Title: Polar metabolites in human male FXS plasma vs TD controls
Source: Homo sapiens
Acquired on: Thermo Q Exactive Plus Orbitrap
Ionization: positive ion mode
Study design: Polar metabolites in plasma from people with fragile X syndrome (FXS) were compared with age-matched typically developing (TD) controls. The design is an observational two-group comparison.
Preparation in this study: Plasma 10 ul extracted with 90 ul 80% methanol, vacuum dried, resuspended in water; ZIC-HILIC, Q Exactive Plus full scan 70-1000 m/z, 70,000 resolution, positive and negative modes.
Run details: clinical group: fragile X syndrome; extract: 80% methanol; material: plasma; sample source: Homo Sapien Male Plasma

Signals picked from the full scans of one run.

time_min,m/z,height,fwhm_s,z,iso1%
3.19,111.044,4.6e4,13,-,-
3.21,304.211,3.3e5,37,-,-
3.21,200.058,6.3e4,30,-,-
3.21,196.108,6.3e4,42,-,-
3.21,241.203,5.7e4,14,-,-
3.21,212.139,5.6e4,20,-,-
3.21,268.096,4.1e4,16,-,-
3.21,193.002,4.0e4,10,-,-
3.21,251.096,3.8e4,12,-,-
3.24,177.066,3.4e5,16,-,-
3.24,150.128,1.8e5,55,-,-
3.24,175.048,1.0e5,13,-,-
3.24,122.086,7.0e4,9,-,-
3.26,136.039,3.8e5,14,-,-
3.26,167.092,1.8e5,29,-,-
3.26,210.196,1.1e5,60,-,-
3.26,176.118,8.9e4,92,-,-
3.26,97.040,8.6e4,30,-,-
3.26,108.045,8.3e4,68,-,-
3.26,282.119,7.0e4,26,-,-
3.26,168.149,6.8e4,22,-,-
3.26,186.112,6.1e4,26,-,-
3.26,88.051,5.3e4,20,-,-
3.26,143.039,4.7e4,9,-,-
3.29,228.097,3.1e5,29,-,-
3.29,190.086,3.1e5,16,-,-
3.29,160.097,2.8e5,45,-,-
3.29,130.065,2.3e5,17,-,-
3.29,150.058,2.3e5,13,-,-
3.29,303.074,1.7e5,37,-,-
3.29,115.050,9.6e4,27,-,-
3.29,184.097,6.1e4,40,-,-
3.29,193.108,6.0e4,10,-,-
3.29,164.082,5.6e4,45,-,-
3.29,402.212,5.1e4,10,-,-
3.31,148.042,2.3e5,17,-,-
3.31,361.139,1.7e5,32,-,-
3.31,261.121,1.0e5,121,-,-
3.31,188.128,9.1e4,55,-,-
3.31,405.199,8.7e4,115,-,-
3.31,127.058,7.3e4,94,-,-
3.31,203.139,7.0e4,26,-,-
3.31,186.076,5.9e4,47,-,-
3.31,277.094,5.1e4,14,-,-
3.31,416.373,4.9e4,19,-,-
3.33,170.117,2.5e5,30,1,21
3.33,160.075,1.2e5,39,-,-
3.33,142.123,1.1e5,33,-,-
3.33,178.098,9.6e4,35,-,-
3.33,259.190,8.2e4,102,-,-
3.33,255.243,8.2e4,122,-,-
3.33,206.067,4.8e4,27,-,-
3.36,199.108,1.7e5,115,-,-
3.36,188.092,1.4e5,35,-,-
3.36,173.128,1.2e5,82,-,-
3.36,152.057,6.7e4,53,-,-
3.36,75.056,6.0e4,20,-,-
3.36,82.066,5.7e4,70,-,-
3.36,87.044,5.2e4,42,-,-
3.36,203.102,4.7e4,16,-,-
3.38,104.118,5.0e5,16,-,-
3.38,280.154,4.1e5,26,-,-
3.38,140.082,2.8e5,36,-,-
3.38,119.049,2.8e5,53,-,-
3.38,231.134,1.5e5,131,-,-
3.38,205.064,1.4e5,23,-,-
3.38,147.055,7.9e4,111,-,-
3.38,209.128,7.2e4,22,-,-
3.38,161.092,7.0e4,29,-,-
3.38,208.108,6.4e4,56,-,-
3.38,206.117,6.2e4,19,-,-
3.38,383.330,5.3e4,9,-,-
3.38,253.128,4.5e4,19,-,-
3.41,137.059,1.5e5,135,-,-
3.41,156.113,1.5e5,127,-,-
3.41,182.165,1.1e5,55,-,-
3.41,140.070,9.5e4,32,-,-
3.41,121.076,5.5e4,30,-,-
3.41,128.107,5.5e4,26,-,-
3.41,152.107,5.3e4,17,-,-
3.43,179.119,1.7e5,45,-,-
3.43,94.065,1.0e5,17,-,-
3.43,239.248,7.8e4,114,-,-
3.43,207.134,6.7e4,12,-,-
3.43,182.081,5.9e4,45,-,-
3.43,111.044,5.8e4,68,-,-
3.43,156.138,4.7e4,12,-,-
3.45,124.112,9.3e4,29,-,-
3.45,222.148,4.8e4,16,-,-
3.48,178.131,2.4e5,52,-,-
3.48,201.123,2.2e5,134,-,-
3.48,200.092,5.2e4,9,-,-
3.50,158.129,2.5e5,124,-,-
3.50,220.124,1.6e5,22,-,-
3.50,208.022,6.6e4,35,-,-
3.50,119.060,6.6e4,46,-,-
3.50,154.072,6.3e4,19,-,-
3.50,281.157,6.1e4,17,-,-
3.50,187.144,5.4e4,12,-,-
3.53,180.129,3.1e5,46,-,-
